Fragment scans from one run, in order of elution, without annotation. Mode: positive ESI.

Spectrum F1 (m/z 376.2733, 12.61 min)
108.0428 100
358.2721 22
126.0517 20
122.0566 14
374.3815 12
109.0466 11
374.3024 9
374.2805 7
124.0699 7
333.1704 7
199.1454 7
110.0536 7
133.1021 7
270.2603 7
220.2152 6
307.1299 6
137.1336 6
193.0842 6

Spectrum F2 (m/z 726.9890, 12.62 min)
177.1111 100
725.3480 38
133.0827 36
685.4305 34
235.1520 34
686.4435 23
117.0891 20
158.0915 19
195.1093 17
255.1520 16
197.0820 15
115.0750 14
333.1972 14
233.1699 14
724.3712 13
175.1303 12
352.0599 12
215.1453 12

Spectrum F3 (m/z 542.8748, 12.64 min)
157.1203 100
197.0794 28
429.2817 24
115.0750 17
353.2296 16
371.2350 14
499.2901 13
273.2039 12
216.1652 11
540.4200 10
233.1718 9
175.1275 9
539.8818 9
524.3300 9
541.3254 9
206.1495 9
469.3301 8
500.2923 8

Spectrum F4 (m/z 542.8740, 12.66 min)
157.1172 100
197.0774 63
215.1590 49
429.2768 22
115.0740 20
430.2789 20
353.2264 19
371.2344 18
411.2712 18
524.8496 18
99.0766 15
539.3625 15
263.1270 13
117.0897 13
251.1303 12
487.3302 12
389.2470 11
147.1155 10

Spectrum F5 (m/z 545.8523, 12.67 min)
157.1193 100
197.0791 66
429.2810 53
371.2375 46
543.3839 42
487.3206 37
524.8494 26
295.1920 25
215.1598 22
164.0926 22
97.0628 22
205.0872 22
115.0734 21
505.3516 21

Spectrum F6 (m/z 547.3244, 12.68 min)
545.3658 100
524.3448 3

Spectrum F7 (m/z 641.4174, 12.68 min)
117.0901 100
175.1298 72
233.1719 64
389.2522 42
291.2151 32
447.2965 31
639.4339 26
371.2382 21
621.4104 21
313.1982 18
429.2827 18
186.1204 18
639.4806 16
505.3352 14
176.1358 14
477.3966 13
545.3669 13
131.0719 13

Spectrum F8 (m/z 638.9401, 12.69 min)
117.0889 100
175.1308 69
233.1748 67
291.2132 30
186.1220 28
389.2475 27
447.2923 23
115.0731 19
313.1983 15
176.1318 14
635.4120 12
234.1763 12
215.1401 11
637.4222 11
505.3370 11
331.2000 10
116.0771 9
429.2758 9

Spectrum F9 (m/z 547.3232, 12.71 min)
545.3669 100

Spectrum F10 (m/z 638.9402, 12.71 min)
175.1316 100
233.1736 89
117.0878 81
545.3670 31
389.2508 28
313.1920 28
291.2122 27
621.4204 24
505.3290 23
186.1209 23
487.3282 22
371.2377 21
635.4225 19
244.1637 17
603.4213 16
234.1755 16
429.2824 15
447.2848 14

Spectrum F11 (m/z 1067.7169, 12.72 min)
157.1195 100
355.0691 42
1064.7937 31
1063.8000 28
1062.7731 17
117.0860 16
158.1245 14
371.0980 12
291.2120 11
215.1628 11
176.1420 11
233.1706 11
109.0703 11
445.1208 10
429.0920 10
964.3707 10
1065.8171 10
273.2025 10

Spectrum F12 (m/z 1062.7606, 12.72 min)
157.1203 100
215.1633 27
115.0759 15
117.0896 13
99.0773 9
158.1207 7
331.2470 7
273.2028 7
274.2088 6
291.2158 5
175.1265 5
159.1336 5
176.1313 5
621.3880 4
252.1674 4
389.2824 4
186.1139 4
137.0410 3

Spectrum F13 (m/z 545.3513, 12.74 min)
157.1215 100
371.2387 69
429.2862 63
136.0612 57
215.1619 50
524.3416 47
487.3232 41
353.2233 31
396.2981 25
505.3393 24
273.1611 24
430.2762 23

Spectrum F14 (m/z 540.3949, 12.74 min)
157.1196 100
282.2774 45
429.2801 34
99.0801 31
538.3434 29
215.1577 28
117.0883 23
136.1088 23
519.4310 22
527.3498 18
537.3710 18
281.2943 17
283.2793 17
284.0289 16
538.3999 16
240.2264 16
371.2374 15
340.2538 15

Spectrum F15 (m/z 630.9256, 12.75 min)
117.0908 100
175.1294 55
355.0683 51
101.0570 50
356.0786 46
233.1807 45
372.1031 35
159.1000 32
225.0589 31
191.1432 28
331.2037 26
281.0474 25
628.7499 24
389.2482 24
291.2143 24
429.2707 23
175.1078 23
448.3086 22

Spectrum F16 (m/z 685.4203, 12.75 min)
683.4412 100
680.4776 47
619.4123 44
133.0860 43
341.0094 41
683.3644 41
190.1201 38
489.3161 38
683.7704 38
553.3392 37
380.2374 35
487.3262 35
144.0889 33
239.1588 32
679.4545 32
612.4156 32
576.3665 32
649.4565 32

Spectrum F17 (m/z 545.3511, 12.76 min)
157.1179 100
115.0774 76
543.3942 72
295.1848 52
353.2418 49
487.3251 49
291.1223 45
542.6854 44
136.0650 43
151.1086 42
487.1488 42
410.3064 41
524.8340 41
114.0917 40
501.3491 40
372.2393 39
430.2013 39
169.0401 38

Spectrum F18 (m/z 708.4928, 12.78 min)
551.3265 100
607.3920 77
663.4561 77
706.4684 47
495.2631 40
633.4633 37
664.4596 34
496.2638 26
705.4277 25
439.2064 25
634.4695 23
608.3944 23
552.3291 23
233.1685 15
339.2403 15
357.0580 15
429.2848 14
286.9994 14

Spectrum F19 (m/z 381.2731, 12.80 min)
336.2270 100
291.1675 81
234.1143 73
206.1159 37
308.2248 33
279.1704 26
112.0726 23
292.1722 22
126.0879 21
157.1314 21
225.1642 20
263.1729 20
160.0903 17
151.0310 17
279.1158 17
127.0882 17
138.0817 17
379.2778 16

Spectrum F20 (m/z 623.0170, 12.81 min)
540.0049 100
477.9839 38
558.0151 33
475.9956 22
393.9681 21
621.0632 17
455.9864 16
415.9749 15
269.9374 11
621.4234 10
413.9742 10
329.9532 10
311.9392 9
621.4688 9
351.9555 9
331.9482 9
540.9986 8
293.2090 8

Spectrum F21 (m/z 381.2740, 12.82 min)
291.1649 100
336.2272 85
236.1256 24
234.1073 20
279.1726 18
337.2331 15
180.0937 14
338.2387 13
280.1773 13
225.1647 11
102.1313 11
265.1456 11
178.0921 10
263.1745 9
113.0813 9
166.0853 9
318.2147 9
299.1344 8

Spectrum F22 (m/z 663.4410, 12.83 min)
495.2638 100
551.3273 52
496.2712 29
607.3846 27
439.2089 21
661.5020 18
552.3210 15
661.4709 15
660.4186 13
505.3328 12
383.1413 11
661.4360 11
608.3986 11
334.1961 11
497.2601 10
629.4729 10
131.0880 10
279.2268 9

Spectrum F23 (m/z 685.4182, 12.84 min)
133.0847 100
683.4381 85
277.2206 60
651.4632 48
319.2190 43
225.0348 42
683.3641 40
157.1214 39
552.3310 37
268.1973 37
621.4047 35
641.4150 35
197.0762 33
609.3902 32
234.1800 31
683.8112 30
342.2094 29
683.5288 28

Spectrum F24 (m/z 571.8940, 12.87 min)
157.1183 100
371.2355 51
215.1601 50
177.1119 29
115.0776 29
159.1407 26
339.2396 22
158.1262 20
429.2642 19
353.2287 19
216.1663 19
99.0756 17
133.0925 16
411.2747 15
447.2957 14
233.1688 13
166.0890 13
175.0936 13

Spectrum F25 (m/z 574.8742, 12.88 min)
572.0389 100
572.7026 51
572.3850 48
157.1200 41
215.1626 37
371.2460 36
563.3771 34
429.2809 26
545.3598 25
573.3412 24
251.1190 17
557.7051 17
172.0783 16
487.3168 16
553.3663 16
505.3378 15
354.2227 14
572.1125 14

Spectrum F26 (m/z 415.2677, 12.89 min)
381.2831 100
413.2801 76
336.2209 30
382.2916 20
160.0736 13
291.1770 13
371.2410 12
379.6784 12
308.2353 12
175.0540 11
97.0963 11
357.2053 11
234.1042 10
133.0971 10
173.0793 10
280.1752 9
319.1293 9
301.1333 8

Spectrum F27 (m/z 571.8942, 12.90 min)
157.1207 100
429.2793 35
371.2365 31
215.1604 21
115.0766 21
158.1227 15
537.3426 14
353.2210 14
570.3864 13
99.0745 13
563.3703 12
216.1660 11
487.3291 11
177.1104 11
505.3353 11
553.3785 10
469.3075 10
186.1197 10

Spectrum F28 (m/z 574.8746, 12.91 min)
157.1197 100
215.1636 52
371.2353 40
487.3261 32
158.1236 27
331.2392 26
553.8688 26
115.0763 25
572.4289 23
553.3546 23
572.2133 20
429.2802 19
235.1552 18
559.4591 17
373.2292 16
573.3542 16
113.0600 15

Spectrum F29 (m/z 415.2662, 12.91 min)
381.2876 100
336.2262 70
189.0151 53
397.2635 41
234.1115 33
109.1024 32
291.1687 30
157.1275 29
315.1445 28
175.1437 26
223.1523 25
316.2578 25
148.1155 24
160.0752 24
275.2037 23
148.0866 23
364.2945 22
189.0790 21

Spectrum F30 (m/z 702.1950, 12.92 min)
355.0652 100
223.0611 48
299.0617 44
371.0973 42
285.0054 37
356.0679 32
359.0259 23
341.0133 22
357.0633 20
207.0285 19
301.0497 18
335.2195 17
225.0438 15
300.0539 14
281.0502 13
149.0411 13
267.0022 12
372.0909 12

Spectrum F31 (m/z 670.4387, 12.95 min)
633.4689 100
667.4308 72
233.1700 68
191.1093 57
634.4772 57
668.5858 56
175.1272 55
540.2913 52
257.0702 51
205.1914 48
327.2226 47
374.0770 46
592.3112 46
115.0741 41
257.1914 41
266.9969 41
632.4337 40
337.2130 38

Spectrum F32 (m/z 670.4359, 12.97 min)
633.4677 100
134.0906 66
175.1292 64
233.1645 64
186.1173 63
370.1533 63
448.3433 62
313.2746 60
632.4493 60
335.2337 59
668.4335 59
668.4976 58
633.3315 57
263.2376 56
633.5192 56
634.4572 54
668.3978 52
309.1338 52

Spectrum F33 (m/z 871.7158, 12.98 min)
321.2413 100
869.7358 71
869.5670 67
853.5980 63
109.0347 62
577.5275 62
249.1637 61
155.1355 60
613.4670 54
319.2134 50
738.5167 49
551.4958 49
837.5781 48
115.0726 47
328.1561 47
613.5146 47
194.1199 47
734.1155 47

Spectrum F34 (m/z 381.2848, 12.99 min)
381.2904 100
336.2287 39
291.1770 19
180.1001 16
279.1641 16
225.1606 13
234.1068 12
112.0761 12
236.1254 11
121.1031 9
213.1596 8
337.2432 8
320.2138 8
177.1618 7
152.0808 7
334.2258 7
317.1792 7
163.0818 7

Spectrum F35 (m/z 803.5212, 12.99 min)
413.2644 100
414.2687 24
301.1388 11
415.2729 3

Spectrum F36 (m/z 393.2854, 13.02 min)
149.0202 100
150.0252 13
121.0260 4
281.1725 3
349.2100 2

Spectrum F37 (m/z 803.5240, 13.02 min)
413.2657 100
414.2659 32
301.1373 21
801.5799 9
117.0900 7
447.2840 7
799.8636 5
189.0124 5
801.5239 5
505.3252 5
800.5579 5
799.5251 5
526.3419 4
173.1133 4
454.3010 4
197.1300 4
415.3162 4
438.7918 4

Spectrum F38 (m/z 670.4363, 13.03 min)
175.1298 100
186.1205 77
233.1718 69
313.1927 69
117.0896 66
633.4656 53
389.2589 51
667.4213 32
331.2033 27
668.4619 27
667.4874 27
563.3770 26
447.2917 26
668.4011 25
635.4686 25
505.3308 25
255.1584 25
634.4760 24

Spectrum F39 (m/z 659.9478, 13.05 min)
101.0592 100
117.0883 62
371.2435 51
607.3854 50
157.1185 45
175.1308 42
621.4092 39
313.2019 38
233.1721 37
177.1170 36
295.2296 36
321.2412 35
144.0738 34
314.1942 31
626.4115 30
380.2388 28
247.1433 28
340.2517 27

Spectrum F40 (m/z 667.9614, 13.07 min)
175.1303 100
117.0902 84
233.1721 60
447.2963 44
665.4319 42
186.1189 42
563.3777 38
313.1956 34
664.7610 25
487.3273 23
389.2554 22
666.4350 22
291.2140 21
621.4124 20
311.2959 19
448.3004 16
503.3196 16
215.1460 15

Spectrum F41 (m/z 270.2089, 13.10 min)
225.1588 100
168.0998 44
207.1470 27
167.1159 23
226.1592 19
98.0577 15
140.1064 14
270.2110 6
169.1010 5
179.1149 4
126.0849 3
150.0883 3
268.2048 3
141.1124 3
167.0646 3
168.1271 3
100.0730 3
181.1322 3

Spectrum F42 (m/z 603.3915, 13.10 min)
601.4713 100
157.1244 71
601.4125 35
601.5468 34
495.3200 33
389.2525 29
216.1362 29
353.2251 27
168.1060 24
129.0761 24
162.0486 24
554.3608 23
247.1396 23
265.1228 23
277.1378 21
281.1400 21
99.0773 21
188.1041 21

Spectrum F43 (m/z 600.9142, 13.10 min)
157.1205 100
233.1739 62
563.3932 49
598.3711 48
215.1657 38
597.4113 37
544.3300 35
331.2495 34
120.9313 32
469.3189 30
253.1948 30
355.0703 30
505.3611 30
107.0876 30
117.0869 30
185.0408 30
118.0827 29
334.1987 28

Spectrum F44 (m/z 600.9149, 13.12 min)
157.1205 100
215.1622 37
158.1219 35
115.0725 31
233.1791 30
99.0795 28
371.2376 25
447.2821 23
598.3986 22
563.3691 21
597.4326 21
273.2079 20
389.2489 20
599.3809 19
487.3302 18
159.1231 18
175.1328 16
331.2398 16

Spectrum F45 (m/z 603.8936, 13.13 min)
157.1227 100
601.4039 94
429.2860 84
115.0755 83
206.1402 80
601.5329 64
295.1878 62
177.1153 61
215.1581 53
210.1078 48
582.3934 44
371.2383 41
268.1568 41
411.2712 39
488.3314 39
545.3568 38
117.0885 34
582.9003 34

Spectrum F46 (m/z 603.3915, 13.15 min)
157.1189 100
429.2826 64
601.4673 52
215.1652 40
115.0736 38
353.2287 34
206.1379 29
177.1164 29
295.1882 28
371.2426 27
158.1241 24
372.2427 24
255.1515 23
166.0929 21
601.4009 20
165.0941 18
233.1729 15
99.0779 15

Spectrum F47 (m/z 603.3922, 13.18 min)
157.1201 100
215.1628 36
216.1638 20
429.2802 18
582.3922 17
371.2386 15
177.1179 14
158.1228 14
601.4921 12
175.1389 11

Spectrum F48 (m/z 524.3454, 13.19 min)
505.4113 100
339.2401 95
353.2585 77
522.4017 65
371.2366 45
120.0432 42
244.1393 40
506.4135 39
102.1284 37
343.7060 35
489.3432 35
271.1525 35
354.2647 34
319.1484 34
485.0883 34
485.2014 34
467.3431 33
504.3831 32

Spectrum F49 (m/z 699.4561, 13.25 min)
633.4353 100
175.1313 83
117.0915 58
683.5283 37
429.0893 31
505.3269 30
563.3785 30
313.1903 29
697.4375 28
233.1727 27
697.3394 27
277.2173 26
291.2111 26
634.4340 26
157.0972 26
186.1209 26
281.2453 26
177.1054 22

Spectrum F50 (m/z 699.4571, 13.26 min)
175.1289 100
277.2184 49
186.1209 43
633.4401 43
117.0883 41
697.4949 37
233.1716 36
563.3728 27
438.2853 25
331.2081 23
133.0829 23
311.2949 22
696.7157 20
448.2872 20
697.3436 20
389.2501 20
634.4323 19
351.1614 17

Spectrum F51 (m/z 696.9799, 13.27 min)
117.0894 100
233.1736 94
175.1309 92
291.2148 61
313.1926 46
186.1243 38
694.4436 29
157.1006 27
273.1974 25
563.3646 24
679.4580 24
215.1424 23
661.4449 23
695.4460 23
367.2574 22
496.3459 21
694.1169 21
311.2875 21

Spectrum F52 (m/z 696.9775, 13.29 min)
117.0894 100
233.1746 71
175.1340 63
311.2961 50
215.1422 43
291.2141 39
186.1190 38
313.2013 37
389.2518 33
244.1657 30
694.4539 25
429.2818 18
133.0842 16
506.3422 15
157.1160 15
467.3102 15
371.2392 15
331.2132 14

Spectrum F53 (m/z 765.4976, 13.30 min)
133.0848 100
165.0981 29
233.1704 28
563.3731 25
249.1705 21
387.2356 21
186.1229 20
763.5706 20
194.1230 19
191.1235 18
737.4978 16
313.1933 16
271.1547 16
117.0920 15
192.1286 15
157.1028 14
516.8420 14
738.4920 13

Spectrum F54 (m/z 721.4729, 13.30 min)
277.2144 100
687.4180 62
615.4559 50
651.4368 37
349.1640 28
351.1680 25
263.2361 23
718.4761 19
719.4918 17
321.2389 16
335.2114 16
313.1923 16
117.0894 15
161.1173 15
103.0752 14
295.2180 13
233.1616 13
278.2166 13

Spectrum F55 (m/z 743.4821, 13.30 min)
311.2903 100
147.1002 52
172.1048 36
741.5259 28
709.3889 28
117.0877 26
679.4609 18
737.4987 16
175.1331 16
429.2821 16
205.1407 16
351.9006 16
233.1730 16
740.8281 15
386.2614 15
317.1756 15
467.8031 13
739.7397 13

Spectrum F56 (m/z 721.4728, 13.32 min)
687.4122 100
277.2124 61
651.4396 50
615.4647 47
295.2267 40
351.1639 40
278.2213 29
349.1675 28
688.4128 27
685.3859 26
313.1925 26
318.2187 22
115.0715 21
652.4341 21
321.2383 20
245.2243 19
161.1154 18
719.3453 18

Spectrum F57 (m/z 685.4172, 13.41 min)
665.4692 100
496.2611 94
277.2089 87
682.2723 87
493.3378 86
609.3749 80
665.4337 70
553.3461 69
505.3313 68
331.2053 64
652.4418 62
615.4509 58
683.2977 55
398.2313 54
355.3084 53
613.5166 52
184.0474 50
429.1162 47

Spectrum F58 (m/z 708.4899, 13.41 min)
607.3920 100
551.3210 88
663.4523 61
495.2672 61
552.3293 40
608.3905 38
664.4509 37
496.2698 20
705.5129 17
706.4722 14
705.4623 12
609.4014 9
375.1980 8
353.0248 8
212.1339 8
277.2083 8
263.2306 8
439.2182 8

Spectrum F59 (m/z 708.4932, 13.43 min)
551.3290 100
607.3873 98
495.2668 72
663.4532 68
552.3288 48
608.3895 45
664.4570 40
496.2682 25
439.1971 18
706.4857 12
705.4723 9
665.4627 8
609.3930 8
311.2961 8
356.2262 7
353.2502 7
706.9809 6
353.1712 6

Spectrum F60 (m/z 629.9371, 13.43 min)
157.1191 100
215.1629 39
371.2469 36
175.1302 27
233.1796 23
563.3636 23
99.0757 23
206.1463 20
117.0882 18
505.3356 17
355.0728 16
585.3943 16
429.2853 16
487.3214 15
255.1536 15
469.3129 14
235.1595 14
266.9968 14

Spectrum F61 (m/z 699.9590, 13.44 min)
277.2193 100
355.0742 83
295.2271 73
255.1550 53
696.7084 53
447.2880 51
223.0611 50
349.1745 48
313.1869 48
371.2404 43
186.1229 42
177.1116 40
356.0742 39
697.4542 37
698.4039 37
117.0865 37
233.1830 34
563.3641 34

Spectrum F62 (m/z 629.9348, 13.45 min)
157.1214 100
215.1595 45
429.2836 23
371.2398 20
355.0638 20
206.1391 17
295.1887 16
611.3893 14
99.0760 14
115.0734 14
233.1704 13
255.1553 13
430.2883 13
177.1133 12
627.4047 12
158.1220 11
273.2028 10
621.4177 9

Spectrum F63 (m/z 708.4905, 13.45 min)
551.3279 100
663.4528 92
495.2625 88
607.3905 81
552.3275 34
664.4570 33
608.3923 31
496.2637 29
439.1982 21
609.4007 13
706.9808 13
706.4698 12
553.3483 10
665.4590 8
706.5209 7
497.2781 7
554.8780 6
102.0657 6

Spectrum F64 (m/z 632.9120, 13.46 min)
157.1191 100
599.4561 37
215.1631 31
429.2797 30
99.0802 25
177.1192 24
371.2442 21
331.2075 20
233.1724 19
611.4193 16
487.3257 16
255.1539 16
206.1390 16
585.4147 14
545.3744 13
621.4054 12
115.0770 11
630.4198 11

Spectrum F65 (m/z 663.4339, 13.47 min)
495.2637 100
551.3253 67
439.2040 62
607.3918 26
496.2671 24
552.3377 19
632.4278 17
608.3981 14
383.1351 8
632.9346 6
633.4372 6
609.4021 5
497.2623 4
553.3394 4
440.2032 4
157.0928 4
384.1411 4
363.1678 3

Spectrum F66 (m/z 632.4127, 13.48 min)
157.1202 100
429.2820 43
99.0784 32
115.0748 27
371.2377 23
175.1246 21
215.1595 20
177.1134 18
469.3121 18
487.3191 17
158.1240 17
353.2283 16
343.2160 14
411.2653 14
235.1593 14
206.1335 13
603.4082 13
255.1565 12

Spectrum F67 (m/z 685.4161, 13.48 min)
496.2732 100
497.2752 59
552.3210 57
608.3987 56
609.4084 50
665.4683 46
553.3237 38
168.1023 38
616.4619 36
563.3724 33
495.2602 32
172.0977 29
615.4922 29
355.0641 27

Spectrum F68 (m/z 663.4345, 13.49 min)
495.2635 100
551.3249 66
439.2000 47
607.3915 43
496.2687 22
632.4282 20
552.3326 18
608.3984 13
440.2115 8
632.9391 8
383.1364 6
497.2762 6
660.4280 5
351.2357 5
640.7436 4
553.3356 4
609.3873 4
435.9706 3

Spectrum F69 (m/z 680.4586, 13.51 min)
495.2650 100
551.3288 76
607.3901 56
496.2676 30
439.1982 26
552.3327 25
663.4531 21
608.3945 20
664.4517 15
440.2077 7
678.4228 5
383.1414 5
609.4034 4
497.2688 4
677.4929 4
678.4758 4
177.1049 4
553.3400 3

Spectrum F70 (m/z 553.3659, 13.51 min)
551.4056 100
173.1548 91
299.0511 91
550.6244 69
311.2138 61
266.9986 59
231.1896 56
371.0980 54
135.1154 53
447.2860 50
255.1560 47
355.0611 47
102.1233 46
462.1151 45
521.2791 44
289.2183 43
356.0706 43
400.7711 42

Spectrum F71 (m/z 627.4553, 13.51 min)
157.1208 100
625.4637 30
215.1634 22
625.4147 19
158.1231 16
625.7467 16
371.2387 14
233.1745 13
177.1161 11
429.2706 10
411.3593 10
175.1307 9
429.3685 9
353.2283 8
393.3461 8
487.3209 8
118.0895 7
621.4253 7

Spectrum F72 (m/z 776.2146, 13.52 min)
355.0653 100
299.0616 48
341.0196 38
359.0237 34
773.5336 27
223.0625 26
356.0694 26
266.9967 23
429.0847 20
300.0586 18
281.0513 17
285.0067 17
415.0395 17
773.0279 15
357.0662 15
774.0340 14
371.0995 14
225.0405 14

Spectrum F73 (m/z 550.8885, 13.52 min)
173.1498 100
115.1094 68
231.1977 61
371.0965 49
487.3239 43
216.1287 43
176.1438 40
225.0387 40
160.1119 37
339.2473 36
311.2154 34
371.2325 33
249.2105 31
528.8036 30
228.2132 30
337.1471 29
313.1822 28
377.1912 28

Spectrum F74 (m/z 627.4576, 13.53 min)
625.4630 100
157.1202 61
215.1588 28
625.4087 27
233.1748 21
625.7465 20
175.1290 17
355.0699 17
429.3714 16
117.0900 16
411.3606 15
223.0628 14
206.1403 12
429.2867 12
273.2068 11
158.1246 11
487.3255 11
371.2365 11

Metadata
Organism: Pseudoalteromonas sp. with Staphylococcus aureus
Acquired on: maXis
Study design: Six Pseudoalteromonas strains from octocorals were genome-sequenced and mined for biosynthetic gene clusters. Crude extracts from monocultures and from antimicrobial interactions with pathogens (S. aureus, E. coli, C. albicans, A. fumigatus) were analysed by LC-MS/MS molecular networking.
Medium: M1 agar
Extract: ethyl acetate
Treatment: co-culture with Staphylococcus aureus
Strain: CO325X
Title: Pseudoalteromonas sp. genome mining.
